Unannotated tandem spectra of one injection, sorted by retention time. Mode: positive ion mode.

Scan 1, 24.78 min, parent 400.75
81.071 40
95.084 42
164.921 54
180.891 41
184.884 42
184.889 56
283.264 100
283.268 66
311.291 61
311.296 56
311.301 58
327.073 73
327.081 73
369.131 37
388.390 39
399.173 65
399.179 39
399.187 41

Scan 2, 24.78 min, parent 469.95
164.919 26
180.897 13
387.116 26
439.202 13
443.180 47
443.298 13
443.336 32
444.179 13
444.342 15
455.310 34
456.323 12
457.331 100
458.334 29
458.346 23
459.179 34

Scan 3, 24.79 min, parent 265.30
55.052 6
55.055 6
57.069 22
67.055 5
69.067 6
71.084 10
71.087 5
74.059 7
81.067 5
88.073 12
88.078 5
102.087 12
102.090 10
158.152 9
158.155 5
256.263 100
256.293 7
257.267 17

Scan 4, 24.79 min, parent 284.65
55.051 60
55.056 43
57.068 98
57.072 69
69.068 78
71.085 48
89.057 56
107.086 44
201.040 71
201.046 100
201.050 63
250.967 63
250.972 45
251.969 45
266.998 62
267.003 44
279.092 66
282.279 42

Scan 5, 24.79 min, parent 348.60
57.068 30
69.069 28
81.068 24
89.057 21
203.047 22
203.055 25
210.107 72
210.113 100
326.961 37
326.966 41
326.974 33
327.068 33
327.076 38
327.088 22
340.382 40
340.390 80
340.395 92
341.396 27

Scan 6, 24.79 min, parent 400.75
164.919 54
184.885 37
283.259 75
283.266 100
283.271 50
311.289 55
311.296 48
311.301 42
326.964 39
327.073 53
327.078 93
327.086 43
369.125 39
381.260 43
383.330 38
385.242 39
399.173 62
399.182 47

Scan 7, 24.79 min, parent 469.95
89.057 10
164.917 17
184.889 10
383.140 11
387.110 20
387.124 29
443.179 31
443.200 26
443.327 20
444.182 13
455.277 16
455.319 32
457.301 24
457.331 100
458.331 27
458.346 28
459.176 19
459.300 11

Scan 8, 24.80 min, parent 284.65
55.053 67
57.069 100
67.053 46
71.085 71
81.067 50
81.069 42
89.056 53
89.060 78
107.084 53
201.038 52
201.042 65
201.050 77
250.969 46
266.992 44
266.998 61
279.088 70
279.095 67
282.275 42

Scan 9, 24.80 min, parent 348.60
57.070 24
95.081 25
164.919 32
184.885 27
210.111 100
210.117 54
324.329 25
326.964 52
326.969 56
326.974 25
327.073 37
327.078 57
327.086 40
327.091 27
328.082 26
340.393 92
340.400 70
341.393 30

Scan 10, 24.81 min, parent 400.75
69.068 32
109.100 47
109.103 47
164.915 46
164.921 52
184.885 42
283.259 100
283.264 92
283.268 56
311.294 64
311.299 59
311.306 33
327.073 60
327.083 73
385.278 34
385.289 33
399.170 33
399.179 50

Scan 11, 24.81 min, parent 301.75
55.054 12
57.068 28
67.052 14
67.055 11
69.067 10
81.068 12
83.083 10
91.051 24
95.084 14
105.067 10
107.083 10
109.097 11
135.042 72
135.046 40
161.096 100
177.053 12
212.237 12
298.305 11

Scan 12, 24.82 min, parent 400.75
57.067 38
109.098 34
109.103 37
164.917 39
184.887 48
283.254 44
283.261 100
283.271 60
311.287 53
311.294 48
311.299 65
311.304 44
327.073 56
327.078 59
327.083 59
385.237 35
399.185 47
399.190 35

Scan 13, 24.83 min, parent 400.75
57.069 33
69.068 39
81.068 36
109.098 43
164.917 53
180.895 31
184.886 71
200.861 25
283.261 77
311.299 100
327.078 85
328.077 25
369.123 30
383.325 25
383.338 30
385.268 28
385.292 30
399.179 51

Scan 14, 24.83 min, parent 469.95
57.069 19
164.921 17
184.887 16
387.108 30
441.264 15
443.183 57
443.203 32
443.254 16
443.339 24
444.179 17
444.212 17
447.342 16
455.310 51
457.301 23
457.331 100
458.326 26
459.180 28
465.331 15

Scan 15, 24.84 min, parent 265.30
55.053 7
57.067 27
67.053 5
69.069 6
71.047 5
71.084 10
74.058 6
88.073 13
102.090 11
105.069 5
116.105 5
256.264 100
256.284 6
256.297 5
257.260 9
257.265 14
257.269 16
257.276 6

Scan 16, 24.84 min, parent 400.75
57.069 43
67.052 47
81.067 35
95.084 54
109.098 56
123.114 34
133.084 34
135.114 34
164.917 68
184.888 52
200.861 36
283.262 100
311.297 74
327.076 61
385.235 36
385.287 34
399.179 57

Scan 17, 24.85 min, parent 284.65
55.053 39
57.068 89
67.052 37
69.067 47
69.071 49
71.085 35
81.068 33
89.057 29
95.083 44
105.069 31
109.103 32
201.044 100
201.052 53
250.965 29
250.970 29
266.999 32
279.090 84
279.095 46

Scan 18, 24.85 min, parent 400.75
57.068 43
95.083 36
109.098 51
109.101 63
164.916 37
164.921 55
184.886 40
232.091 40
283.257 64
283.264 100
311.297 78
327.068 45
327.079 86
327.086 65
381.274 34
385.240 34
399.174 54
399.188 37

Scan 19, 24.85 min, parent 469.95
57.069 19
133.089 32
164.921 32
184.889 24
387.124 50
443.186 59
443.325 32
455.314 58
455.331 24
456.321 21
457.329 100
458.335 34
458.365 20
459.174 36
459.336 19
461.303 19

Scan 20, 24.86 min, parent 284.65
55.054 51
57.068 100
67.052 64
71.084 62
71.086 50
89.056 43
93.068 47
95.084 59
121.099 56
201.044 68
201.048 50
201.052 69
250.965 53
266.996 76
279.090 69
279.095 61
279.102 44
282.277 43

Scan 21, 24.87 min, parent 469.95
57.068 25
164.917 34
184.888 27
387.116 67
439.196 32
443.177 100
443.192 88
443.331 42
444.182 39
444.333 22
451.323 21
455.311 78
457.338 84
459.180 49
459.318 28
460.182 23

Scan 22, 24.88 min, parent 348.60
57.068 34
67.052 25
83.084 26
164.919 31
184.888 27
203.052 28
203.060 24
210.101 43
210.109 100
210.113 62
326.967 46
327.071 34
327.076 62
327.081 58
327.086 41
340.385 61
340.393 86
341.396 48

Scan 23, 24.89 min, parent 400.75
57.068 32
73.045 33
89.057 33
95.086 52
109.100 49
125.092 32
135.002 34
164.919 80
180.895 36
184.888 47
200.859 36
283.259 100
311.289 71
327.079 61
369.120 31
381.264 32
385.232 31
399.174 75

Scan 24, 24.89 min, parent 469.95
164.919 33
184.888 34
387.113 44
443.189 70
443.331 46
444.179 28
444.339 24
455.308 45
455.320 51
457.326 100
458.332 35
459.174 40

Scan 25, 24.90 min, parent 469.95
71.085 29
164.919 39
184.889 35
387.113 61
388.117 26
443.177 74
443.207 54
443.331 49
444.182 28
455.314 100
456.318 30
457.293 37
457.329 100
458.335 35
459.186 62

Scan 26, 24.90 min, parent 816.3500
311.294 29
668.621 25
677.445 42
677.475 25
720.474 29
722.555 51
722.570 35
722.578 33
751.414 26
751.430 32
795.479 25
795.499 100
795.511 91
795.531 37
796.481 26
796.489 29
796.513 52
796.525 33

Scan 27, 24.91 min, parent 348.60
57.069 41
69.068 25
109.098 29
109.103 28
184.889 25
192.095 28
192.099 30
203.051 33
210.107 100
210.111 85
324.332 30
326.956 38
326.961 25
326.969 39
327.076 59
327.081 46
340.395 92
341.396 27

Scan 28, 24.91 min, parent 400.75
57.067 49
95.087 40
109.101 44
123.114 35
164.921 59
184.885 46
200.859 38
283.254 58
283.261 84
311.291 90
311.296 100
327.071 36
327.076 65
385.289 63
399.168 36
399.173 43
399.179 38
399.187 36

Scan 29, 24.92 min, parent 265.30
55.051 5
57.067 27
57.069 24
67.052 5
69.068 7
71.082 6
71.085 7
81.067 6
88.074 14
102.090 11
109.100 5
116.103 4
116.106 4
121.099 5
256.266 100
256.290 5
257.262 12
257.267 17

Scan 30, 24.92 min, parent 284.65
55.052 53
57.067 100
69.069 43
71.082 35
81.070 56
83.085 30
89.058 44
95.087 49
97.099 34
107.081 31
109.100 31
135.114 32
201.048 97
250.967 55
266.996 54
279.095 69
282.277 47

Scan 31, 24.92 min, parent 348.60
57.066 20
69.071 19
121.100 20
164.921 20
184.884 20
192.097 28
203.051 23
210.109 100
211.115 21
324.319 30
326.969 46
327.073 49
327.960 27
328.087 23
328.954 21
328.967 19
331.209 24
340.393 76

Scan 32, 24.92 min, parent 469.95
109.100 29
164.917 45
184.887 32
387.116 54
439.202 31
443.179 100
443.212 73
443.339 65
444.345 28
455.313 81
456.317 31
457.286 36
457.328 93
457.361 35
459.173 51

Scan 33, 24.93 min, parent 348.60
57.068 23
58.062 22
69.068 20
95.084 31
109.098 20
184.886 19
192.101 25
210.107 100
324.330 20
326.967 50
327.073 58
327.965 23
328.085 24
331.214 25
340.357 20
340.390 87
341.388 24
341.401 22

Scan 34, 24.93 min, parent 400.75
57.069 33
109.101 35
135.116 34
164.921 56
164.926 57
184.887 42
283.264 92
283.271 68
283.276 45
311.284 35
311.292 74
311.297 100
327.078 89
327.086 57
369.125 39
386.931 38
399.168 36
399.182 53

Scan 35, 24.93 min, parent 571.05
89.058 98
133.085 100
164.921 26
177.109 48
184.887 20
327.203 41
371.224 32
415.252 35
499.240 41
500.238 43
517.375 37
527.405 21
531.258 23
531.381 20
545.397 21
547.231 22
547.346 30
555.303 38

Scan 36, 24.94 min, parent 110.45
51.022 31
53.037 23
55.054 100
58.064 70
59.072 20
62.928 82
64.925 23
65.036 57
67.053 81
69.043 17
77.037 73
79.052 65
80.971 51
80.974 38
81.068 16
81.071 15
91.053 74
93.043 35

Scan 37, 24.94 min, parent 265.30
55.052 7
57.068 27
57.070 23
69.068 7
71.085 13
74.060 5
79.051 4
81.068 5
83.084 5
88.074 13
102.090 12
116.108 8
121.099 7
256.264 100
256.286 4
257.267 19
257.271 16
257.276 10

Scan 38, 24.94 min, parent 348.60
57.069 24
67.052 23
109.098 26
109.101 23
192.097 31
210.107 88
210.111 100
324.324 24
326.964 44
326.969 39
327.071 30
327.076 58
327.081 32
340.382 35
340.388 48
340.393 49
340.401 40
340.406 29

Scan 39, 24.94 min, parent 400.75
57.068 25
89.058 25
109.097 33
109.100 32
125.094 25
164.917 28
164.921 33
184.886 28
184.889 33
283.261 100
283.266 67
311.289 51
311.297 59
327.076 48
327.081 35
327.086 30
399.176 38
399.185 35

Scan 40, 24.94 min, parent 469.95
57.067 28
164.917 32
184.886 32
200.859 28
383.143 25
387.121 85
439.199 25
443.177 100
443.336 51
444.212 26
444.339 33
455.271 35
455.313 66
456.317 30
457.340 74
458.344 28
459.180 51

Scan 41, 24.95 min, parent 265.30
55.053 9
57.069 32
69.069 7
71.084 13
81.067 7
88.072 12
88.074 11
102.088 11
102.093 13
109.100 5
135.116 7
158.152 7
256.261 100
256.266 98
256.277 23
256.286 6
257.258 9
257.267 14

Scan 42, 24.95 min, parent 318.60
57.069 18
135.042 69
161.096 100
162.097 20
311.158 17
311.163 27
311.168 21
311.289 32
311.294 32
312.330 77
312.335 71
312.340 60
312.342 60
312.355 79
312.365 82
313.333 26
313.361 23
313.368 19

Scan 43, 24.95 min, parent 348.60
57.069 28
69.069 23
83.081 21
95.084 20
192.099 22
210.111 100
324.322 20
326.966 39
326.982 25
327.076 41
327.081 40
327.967 23
328.077 22
338.339 21
340.395 77
340.403 34
340.408 32
341.403 22

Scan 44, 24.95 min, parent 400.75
57.068 33
89.058 34
109.098 35
164.919 47
164.924 30
184.885 47
184.893 32
283.259 73
283.264 100
283.273 42
311.291 75
311.296 57
311.301 38
327.071 33
327.078 50
327.086 32
381.255 30
399.176 43

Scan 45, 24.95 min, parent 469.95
57.068 44
164.915 30
184.889 42
387.118 72
435.254 28
439.196 35
443.171 87
443.333 68
444.179 42
444.333 33
455.310 88
456.314 32
457.289 32
457.337 100
458.334 32
459.188 58

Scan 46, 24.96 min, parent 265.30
55.051 5
55.053 10
57.069 27
71.082 8
71.085 9
81.067 6
88.074 16
95.083 5
102.087 9
102.090 9
116.103 5
116.108 5
158.148 6
256.261 93
256.266 100
256.288 6
257.267 16
257.273 13

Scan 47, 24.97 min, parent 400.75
95.084 35
109.097 37
164.915 32
164.919 44
164.923 35
184.891 36
283.259 73
283.264 100
297.283 33
311.289 56
311.296 58
311.301 76
327.073 62
327.081 91
327.091 32
369.122 35
399.170 37
399.179 33

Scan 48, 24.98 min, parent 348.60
57.068 23
69.068 25
83.084 22
95.083 21
192.101 22
210.107 100
210.111 82
324.329 21
326.956 24
326.964 57
326.972 34
327.078 51
327.086 42
327.091 22
327.960 26
340.390 57
340.395 57
340.401 40

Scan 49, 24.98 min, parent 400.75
57.067 45
109.098 43
142.938 32
164.914 42
164.921 41
180.891 33
184.889 62
200.863 56
283.261 100
284.264 31
311.292 69
327.083 71
369.123 31
369.133 34
379.216 31
385.221 31
385.295 53
399.182 85

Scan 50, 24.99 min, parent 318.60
55.054 10
57.068 21
60.079 11
69.068 11
71.084 13
89.058 14
95.087 10
109.103 10
135.044 48
161.094 100
162.097 13
311.165 30
311.294 25
312.167 12
312.333 97
312.358 86
313.328 22
313.373 20

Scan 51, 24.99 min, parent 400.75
57.070 34
109.098 45
164.917 48
164.925 40
184.886 40
184.889 42
200.865 32
283.254 44
283.259 100
283.264 74
311.289 77
311.294 68
327.073 73
327.081 73
327.086 48
369.125 43
385.292 32
399.182 63

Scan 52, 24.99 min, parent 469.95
164.917 35
327.083 32
383.141 27
387.113 77
388.114 29
443.186 100
443.339 52
444.173 26
444.200 26
444.327 26
455.274 26
455.313 97
455.340 28
457.331 54
458.344 28
459.180 83

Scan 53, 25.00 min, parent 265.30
55.052 5
57.069 27
69.068 7
71.082 10
71.086 8
81.071 5
88.070 6
88.074 12
88.078 8
95.084 7
102.089 10
102.093 8
158.152 6
158.156 5
256.263 100
257.260 10
257.267 21
257.278 6

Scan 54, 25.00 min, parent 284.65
55.054 44
57.068 100
67.053 42
71.084 58
81.067 52
81.070 54
89.057 46
201.038 44
201.044 76
201.050 80
250.963 45
250.967 53
250.972 48
266.999 44
267.003 55
279.093 65
279.100 51
282.279 46

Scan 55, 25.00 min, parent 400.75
57.068 34
81.067 35
95.085 38
109.095 30
109.100 32
109.103 35
164.919 49
180.893 35
184.887 49
283.259 94
283.266 72
283.271 75
311.294 100
327.071 45
327.078 73
327.086 79
369.128 33
399.176 49

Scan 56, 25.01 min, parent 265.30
57.069 27
69.068 7
71.082 10
74.058 6
81.067 7
88.074 14
93.069 5
95.084 6
102.087 8
102.090 12
116.106 5
158.150 6
158.154 7
255.179 6
256.263 100
256.290 6
257.264 19
257.269 14

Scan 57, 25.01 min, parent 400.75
57.068 62
81.070 40
89.057 52
89.060 46
149.018 43
164.917 48
164.921 58
171.133 39
184.885 43
184.889 48
283.257 78
283.264 100
311.294 84
327.076 70
327.081 57
327.086 63
385.298 45
399.182 54

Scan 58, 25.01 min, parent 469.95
57.070 27
164.917 27
387.113 53
387.124 58
439.202 33
443.180 100
443.194 91
443.330 40
444.173 30
455.313 71
456.317 37
457.319 58
457.331 79
457.346 73
458.332 28
459.176 78

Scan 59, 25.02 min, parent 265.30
55.051 5
55.053 7
57.069 27
67.054 5
69.069 4
71.082 8
71.086 7
81.068 5
88.073 16
95.085 4
102.088 14
102.093 6
109.098 4
116.108 4
158.156 4
256.263 100
257.269 18
257.273 8

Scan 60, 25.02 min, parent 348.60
57.067 35
67.053 24
95.085 30
98.981 26
135.114 23
192.099 30
203.053 22
210.107 99
210.111 100
324.324 23
326.961 34
326.966 47
327.073 50
327.083 51
340.377 24
340.385 36
340.390 60
340.398 45

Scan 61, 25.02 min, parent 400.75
57.069 37
109.098 51
129.055 38
164.919 51
184.882 43
184.887 74
283.259 100
283.268 63
311.294 97
311.299 53
311.306 43
327.065 38
327.076 83
327.083 79
369.128 49
386.936 38
399.173 47
399.182 53

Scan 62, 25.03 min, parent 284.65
55.052 54
57.069 100
67.052 43
69.068 74
71.086 58
81.067 34
83.084 37
89.057 70
93.069 35
95.081 45
102.091 49
107.084 34
109.100 46
201.044 76
250.963 63
267.001 95
279.092 79
282.277 41

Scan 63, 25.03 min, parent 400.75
57.067 38
95.085 36
109.098 55
133.084 38
164.919 37
180.895 37
184.885 44
184.889 38
184.893 37
283.257 71
283.264 100
283.268 63
311.289 59
311.294 53
311.301 46
327.078 65
369.125 36
399.173 39

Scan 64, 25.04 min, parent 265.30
55.055 6
57.068 32
69.068 9
71.082 7
71.085 7
74.059 6
88.072 9
88.074 12
88.079 5
102.089 9
102.093 6
119.084 5
158.152 7
256.263 100
256.268 92
257.258 7
257.269 16
257.273 10

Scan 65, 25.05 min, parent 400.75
57.069 43
109.100 52
164.919 51
184.886 45
283.261 100
283.271 49
311.287 47
311.292 75
311.297 83
311.301 44
327.068 35
327.076 55
327.081 57
385.295 35
399.173 34
399.179 35
399.185 37
399.218 35

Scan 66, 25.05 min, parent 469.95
164.919 31
184.889 30
383.146 32
387.116 43
388.116 26
443.171 81
443.186 100
443.333 46
444.182 28
455.307 87
457.325 61
457.355 45
458.326 33
459.179 55

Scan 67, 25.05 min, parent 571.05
89.060 36
133.085 100
177.112 34
184.886 25
327.205 61
371.221 49
415.263 43
499.237 68
500.245 24
519.446 52
520.448 26
531.258 39
531.326 43
531.378 26
533.269 23
547.244 27
555.299 52
559.286 26

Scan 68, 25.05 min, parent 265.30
55.051 5
55.054 8
57.068 25
67.053 5
69.069 5
71.084 8
81.068 7
88.074 15
102.089 8
102.091 9
109.101 5
116.103 6
158.150 6
256.263 100
256.290 5
257.260 11
257.269 16
258.267 5

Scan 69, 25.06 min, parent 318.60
57.068 20
57.070 20
135.042 63
161.094 100
311.160 22
311.173 20
311.289 28
311.297 32
312.313 25
312.325 99
312.335 79
312.345 70
312.358 80
312.362 88
313.323 23
313.328 27
313.333 27
313.363 26

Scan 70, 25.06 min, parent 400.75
57.068 42
164.917 52
184.884 37
184.889 47
283.261 91
283.266 100
311.287 35
311.292 69
311.297 67
312.295 28
327.076 46
327.083 65
327.091 28
369.120 29
383.330 48
386.931 35
399.176 42
399.182 43

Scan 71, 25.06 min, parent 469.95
164.917 38
184.891 43
327.078 29
387.116 49
443.180 100
443.206 100
443.319 33
443.333 51
444.197 33
455.316 77
456.311 37
457.292 34
457.343 99
458.332 36
459.179 48

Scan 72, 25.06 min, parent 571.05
89.058 100
133.084 94
177.112 33
184.886 18
327.203 47
371.227 28
495.277 18
499.237 49
519.440 38
520.435 22
523.334 20
531.235 21
531.261 23
531.335 31
531.390 21
547.227 21
551.337 24
555.309 36

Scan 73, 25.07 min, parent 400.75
57.068 64
95.084 51
109.098 86
109.101 55
119.085 51
164.916 57
164.919 60
184.884 50
283.261 96
311.294 100
327.073 81
327.078 51
327.083 61
327.089 66
383.333 60
385.292 57
399.182 60
399.193 48

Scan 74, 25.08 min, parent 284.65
55.055 40
57.069 100
67.052 46
69.068 45
71.082 32
81.071 46
83.084 36
88.073 50
89.057 49
95.083 60
97.102 42
109.100 34
134.096 31
201.042 83
250.970 77
266.996 63
279.093 92
282.279 44

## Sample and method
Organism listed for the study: Water
Material: drinking water passive sampler extract
Method: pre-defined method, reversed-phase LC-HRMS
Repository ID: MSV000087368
